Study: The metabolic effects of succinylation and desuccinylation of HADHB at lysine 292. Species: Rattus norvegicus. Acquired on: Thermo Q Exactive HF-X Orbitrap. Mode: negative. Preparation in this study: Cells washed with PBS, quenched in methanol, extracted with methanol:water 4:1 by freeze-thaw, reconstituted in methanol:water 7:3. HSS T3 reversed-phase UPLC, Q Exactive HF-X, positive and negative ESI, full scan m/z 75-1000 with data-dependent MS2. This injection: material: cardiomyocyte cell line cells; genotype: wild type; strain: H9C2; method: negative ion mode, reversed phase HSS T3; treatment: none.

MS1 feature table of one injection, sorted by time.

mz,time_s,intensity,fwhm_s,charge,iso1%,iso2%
225.051,394,1.7e6,4,-,-,-
283.249,394,1.5e6,10,-,-,-
555.301,394,1.2e6,9,-,-,-
542.254,394,1.2e6,7,-,-,-
279.196,394,1.1e6,7,-,-,-
725.525,394,8.8e5,4,-,-,-
367.358,394,5.9e5,9,-,-,-
325.201,394,3.9e6,5,1,29,-
377.201,394,2.4e6,22,-,-,-
208.098,394,2.2e6,6,-,-,-
249.185,394,1.7e6,4,-,-,-
281.211,394,9.6e5,4,-,-,-
271.228,394,8.3e5,9,-,-,-
299.222,394,6.4e5,4,-,-,-
137.034,394,5.5e5,8,-,-,-
749.527,395,6.2e6,30,-,-,-
617.272,395,5.8e6,20,1,33,-
570.322,395,4.2e6,6,1,33,-
438.263,395,3.4e6,5,-,-,-
890.636,395,3.3e6,4,-,-,-
466.293,395,2.1e6,4,-,-,-
474.291,395,1.1e6,3,-,-,-
257.211,395,1.1e6,6,-,-,-
256.191,395,1.0e6,4,-,-,-
83.170,395,5.6e5,9,-,-,-
394.305,396,6.9e6,4,-,-,-
791.624,396,5.9e6,3,-,-,-
540.329,396,5.6e6,9,1,36,-
241.180,396,3.9e6,25,-,-,-
303.232,396,3.4e6,8,-,-,-
431.286,396,3.1e6,4,-,-,-
793.638,396,2.2e6,3,-,-,-
335.223,396,2.1e6,8,-,-,-
454.326,396,1.9e6,4,-,-,-
433.282,396,1.7e6,3,-,-,-
915.647,396,1.4e6,5,-,-,-
327.232,396,1.4e6,4,-,-,-
207.138,396,1.2e6,6,-,-,-
253.180,396,1.1e6,5,-,-,-
89.027,396,8.9e5,19,-,-,-
235.133,397,6.4e6,5,1,18,-
346.226,397,1.7e6,3,-,-,-
278.187,397,1.7e6,9,-,-,-
263.130,397,8.7e5,3,-,-,-
243.062,397,8.7e5,8,-,-,-
98.826,397,8.3e5,3,-,-,-
929.652,397,2.6e6,4,1,78,-
239.076,397,1.5e6,28,-,-,-
211.079,397,1.2e6,5,-,-,-
125.073,397,7.9e5,5,-,-,-
91.020,398,6.7e6,3,-,-,-
109.083,398,6.0e6,6,-,-,-
183.138,398,3.6e6,13,-,-,-
437.269,398,3.5e6,7,-,-,-
109.334,398,2.8e6,6,-,-,-
109.338,398,2.0e6,5,-,-,-
285.116,398,1.5e6,12,-,-,-
97.187,398,1.5e6,4,-,-,-
269.176,398,1.4e6,6,-,-,-
556.300,398,1.3e6,5,-,-,-
125.068,398,1.3e6,8,-,-,-
275.164,398,1.3e6,9,-,-,-
269.121,398,9.9e5,6,-,-,-
432.312,399,5.9e6,5,1,44,-
938.630,399,3.7e6,5,-,-,-
315.254,399,3.2e6,10,-,-,-
509.352,399,2.0e6,5,-,-,-
913.628,399,1.8e6,4,-,-,-
279.232,399,1.7e6,13,-,-,-
137.891,399,1.2e6,10,-,-,-
229.144,399,1.2e6,7,-,-,-
109.210,399,1.0e6,4,-,-,-
955.671,400,4.0e6,5,1,77,-
109.087,400,3.7e6,6,-,-,-
872.678,400,2.3e6,4,-,-,-
97.076,400,1.4e6,4,-,-,-
474.313,400,4.5e6,7,1,46,-
979.661,400,1.3e6,5,-,-,-
78.269,400,1.1e6,4,-,-,-
407.219,400,1.0e6,21,-,-,-
349.055,401,3.3e6,4,-,-,-
94.979,401,3.2e6,6,-,-,-
222.076,401,2.2e6,6,-,-,-
132.866,401,2.1e6,22,-,-,-
351.052,401,2.0e6,4,-,-,-
440.352,401,1.7e6,5,-,-,-
92.021,401,1.7e6,4,-,-,-
521.352,401,1.4e6,4,-,-,-
310.282,401,1.0e6,13,-,-,-
257.176,402,3.3e6,6,-,-,-
505.311,402,2.7e6,7,-,-,-
132.899,402,1.8e6,25,-,-,-
495.256,403,3.9e6,16,-,-,-
211.169,403,1.7e6,4,-,-,-
488.279,403,1.6e6,7,-,-,-
255.105,403,1.2e6,4,-,-,-
846.625,403,1.1e6,13,-,-,-
817.578,403,1.1e6,12,-,-,-
283.192,403,1.0e6,9,-,-,-
120.037,403,9.2e5,15,-,-,-
